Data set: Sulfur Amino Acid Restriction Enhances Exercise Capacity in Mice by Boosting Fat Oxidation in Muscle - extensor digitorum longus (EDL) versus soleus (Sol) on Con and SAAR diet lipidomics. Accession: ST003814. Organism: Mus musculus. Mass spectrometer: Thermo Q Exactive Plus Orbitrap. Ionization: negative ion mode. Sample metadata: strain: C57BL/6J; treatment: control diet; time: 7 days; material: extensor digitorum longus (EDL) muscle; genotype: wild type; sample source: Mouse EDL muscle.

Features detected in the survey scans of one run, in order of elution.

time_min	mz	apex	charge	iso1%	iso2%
17.38	893.709	5.0e5	1	64	-
17.38	697.563	1.0e5	-	-	-
17.38	869.665	9.2e4	-	-	-
17.40	989.764	1.9e5	1	81	-
17.40	911.819	1.3e5	1	65	-
17.40	996.790	1.2e5	-	-	-
17.40	747.981	1.0e5	2	139	-
17.40	910.650	9.2e4	-	-	-
17.40	303.233	9.1e4	-	-	-
17.42	757.647	1.5e5	-	-	-
17.42	927.729	1.2e5	-	-	-
17.42	770.689	1.1e5	-	-	-
17.42	572.456	9.0e4	-	-	-
17.45	746.641	5.1e5	1	15	-
17.45	724.487	2.0e5	-	-	-
17.45	834.330	8.9e4	-	-	-
17.47	666.641	6.0e5	1	44	-
17.47	945.696	5.4e5	1	86	-
17.47	972.711	2.9e5	1	66	-
17.47	783.698	1.6e5	-	-	-
17.47	903.729	1.6e5	-	-	-
17.47	742.666	1.4e5	-	-	-
17.49	577.593	6.4e5	1	41	12
17.49	895.680	5.6e5	1	69	49
17.49	757.611	4.8e5	-	-	-
17.49	565.521	2.0e5	1	36	-
17.49	639.558	1.9e5	-	-	-
17.52	773.671	1.6e5	-	-	-
17.52	735.399	1.5e5	-	-	-
17.52	808.612	1.3e5	-	-	-
17.52	751.693	1.3e5	-	-	-
17.54	729.616	2.7e5	-	-	-
17.54	831.817	2.3e5	1	72	-
17.56	692.658	4.9e5	1	50	-
17.56	725.670	3.6e5	-	-	-
17.56	957.738	1.7e5	-	-	-
17.56	734.670	1.1e5	-	-	-
17.56	808.424	9.7e4	-	-	-
17.56	811.622	9.4e4	-	-	-
17.59	771.662	8.8e5	-	-	-
17.59	787.658	5.6e5	-	-	-
17.59	822.642	2.8e5	-	-	-
17.59	563.578	2.7e5	-	-	-
17.59	871.849	1.6e5	1	54	-
17.59	724.989	1.4e5	-	-	-
17.59	681.678	1.4e5	-	-	-
17.59	476.339	1.3e5	-	-	-
17.59	953.745	1.0e5	-	-	-
17.59	749.493	9.9e4	-	-	-
17.59	211.134	9.2e4	-	-	-
17.59	331.177	8.6e4	-	-	-
17.61	904.733	1.1e5	-	-	-
17.63	924.699	4.1e5	-	-	-
17.63	758.615	2.6e5	3	88	-
17.63	760.279	1.8e5	-	-	-
17.63	725.996	1.1e5	-	-	-
17.66	772.665	4.9e5	-	-	-
17.66	477.468	3.6e5	1	32	-
17.66	709.602	1.1e5	-	-	-
17.66	564.581	1.1e5	-	-	-
17.66	789.664	8.9e4	-	-	-
17.68	832.480	7.4e5	1	45	13
17.68	929.745	2.5e5	1	54	-
17.68	993.740	1.9e5	1	70	-
17.68	460.330	1.7e5	-	-	-
17.68	895.725	1.6e5	1	52	-
17.68	780.709	1.4e5	-	-	-
17.68	551.338	1.3e5	-	-	-
17.68	784.703	9.4e4	-	-	-
17.68	461.312	9.0e4	-	-	-
17.70	754.695	2.9e5	1	45	-
17.70	725.492	1.8e5	-	-	-
17.70	879.729	1.3e5	-	-	-
17.70	744.280	1.2e5	-	-	-
17.70	211.098	8.4e4	-	-	-
17.73	591.609	4.5e5	1	54	-
17.73	711.672	2.8e5	-	-	-
17.73	759.958	1.2e5	-	-	-
17.73	730.648	9.8e4	-	-	-
17.73	213.113	9.2e4	-	-	-
17.73	754.583	8.8e4	-	-	-
17.75	680.661	2.0e5	-	-	-
17.75	201.802	1.2e5	-	-	-
17.77	974.729	8.7e5	1	78	-
17.77	801.807	5.9e5	1	58	22
17.77	933.736	1.9e5	-	-	-
17.77	864.805	1.5e5	-	-	-
17.77	617.625	1.1e5	-	-	-
17.77	759.971	1.1e5	-	-	-
17.77	742.996	1.0e5	-	-	-
17.77	441.251	8.5e4	-	-	-
17.80	726.562	3.2e5	1	48	-
17.80	936.711	9.0e4	-	-	-
17.82	707.668	4.1e5	1	40	-
17.82	922.402	1.3e5	1	56	-
17.82	761.298	1.2e5	-	-	-
17.82	215.129	9.7e4	-	-	-
17.82	881.702	9.6e4	1	82	-
17.82	773.776	8.7e4	-	-	-
17.84	798.395	5.1e5	1	34	41
17.84	905.745	2.7e5	1	68	-
17.84	958.744	2.7e5	-	-	-
17.84	639.631	2.0e5	1	46	-
17.84	519.348	9.2e4	-	-	-
17.84	787.791	8.8e4	-	-	-
17.87	959.754	3.0e5	1	56	-
17.87	831.607	3.0e5	1	58	45
17.87	955.762	2.1e5	1	59	-
17.89	897.696	4.6e5	1	65	49
17.89	795.592	3.0e5	1	47	-
17.89	834.604	1.3e5	-	-	-
17.89	393.172	1.0e5	-	-	-
17.91	907.716	1.5e5	1	76	-
17.91	625.614	1.1e5	1	60	-
17.91	940.854	1.1e5	-	-	-
17.91	815.823	8.8e4	-	-	-
17.94	931.761	3.3e5	1	63	-
17.94	798.720	1.5e5	-	-	-
17.94	842.632	1.3e5	-	-	-
17.94	815.562	8.5e4	-	-	-
17.96	997.765	4.7e5	1	57	-
17.96	696.634	1.7e5	-	-	-
17.96	657.597	1.4e5	-	-	-
17.96	991.764	1.1e5	1	65	-
17.96	811.733	1.0e5	-	-	-
17.98	779.593	3.1e5	1	50	-
17.98	768.711	1.6e5	1	40	-
17.98	934.740	1.4e5	-	-	-
17.98	767.689	1.0e5	-	-	-
18.01	694.673	6.0e5	1	35	-
18.01	873.865	2.0e5	1	71	-
18.01	491.484	1.0e5	-	-	-
18.01	834.331	8.8e4	-	-	-
18.01	703.592	8.7e4	-	-	-
18.01	409.405	8.4e4	-	-	-
18.03	788.661	2.8e5	-	-	-
18.03	939.850	1.9e5	-	-	-
18.03	995.748	1.8e5	1	67	-
18.03	967.882	1.2e5	1	66	-
18.03	254.221	9.1e4	-	-	-
18.05	723.726	1.1e5	-	-	-
18.05	913.896	1.1e5	1	74	-
18.08	976.743	7.4e5	1	73	27
18.08	619.641	5.0e5	1	58	-
18.08	736.682	4.6e5	1	49	-
18.08	606.628	1.2e5	-	-	-
18.10	711.616	1.2e5	-	-	-
18.10	836.457	1.0e5	-	-	-
18.12	924.759	1.7e5	-	-	-
18.12	298.943	1.4e5	-	-	-
18.12	961.767	1.1e5	1	78	-
18.12	633.619	9.1e4	-	-	-
18.12	930.706	8.6e4	-	-	-
18.15	605.624	2.1e5	-	-	-
18.17	907.760	1.8e5	1	58	-
18.17	883.715	1.1e5	-	-	-
18.19	860.513	4.9e5	1	41	-
18.19	957.777	2.2e5	1	59	-
18.19	999.782	1.7e5	-	-	-
18.19	991.813	9.8e4	-	-	-
18.19	283.155	8.4e4	-	-	-
18.22	950.775	4.4e5	1	24	-
18.22	738.698	3.0e5	-	-	-
18.22	981.860	3.0e5	1	78	-
18.22	782.725	2.5e5	1	50	-
18.22	819.650	1.4e5	-	-	-
18.22	936.751	1.2e5	-	-	-
18.22	929.700	1.0e5	-	-	-
18.22	379.083	9.1e4	-	-	-
18.22	994.793	9.1e4	-	-	-
18.22	780.709	8.7e4	-	-	-
18.22	661.917	8.7e4	-	-	-
18.24	933.776	3.0e5	1	61	-
18.24	843.854	2.9e5	1	71	-
18.24	926.732	2.1e5	1	81	36
18.24	505.499	1.9e5	-	-	-
18.24	906.852	1.9e5	1	57	-
18.24	909.733	1.5e5	-	-	-
18.24	910.736	1.5e5	1	61	-
18.24	758.940	1.3e5	-	-	-
18.24	879.832	1.3e5	-	-	-
18.24	682.638	9.9e4	-	-	-
18.24	375.167	9.8e4	-	-	-
18.24	734.570	9.8e4	-	-	-
18.24	723.479	9.4e4	-	-	-
18.26	778.593	3.4e5	-	-	-
18.26	952.746	3.3e5	1	93	40
18.26	697.534	2.9e5	1	46	-
18.26	279.164	2.2e5	-	-	-
18.26	321.211	1.7e5	-	-	-
18.26	740.592	1.2e5	-	-	-
18.26	806.610	1.1e5	-	-	-
18.26	935.746	1.0e5	-	-	-
18.26	259.155	9.4e4	-	-	-
18.26	387.203	9.3e4	-	-	-
18.26	327.218	8.8e4	-	-	-
18.26	659.672	8.6e4	-	-	-
18.26	747.980	8.4e4	2	127	-
18.29	662.913	1.5e5	-	-	-
18.29	724.989	1.4e5	2	115	-
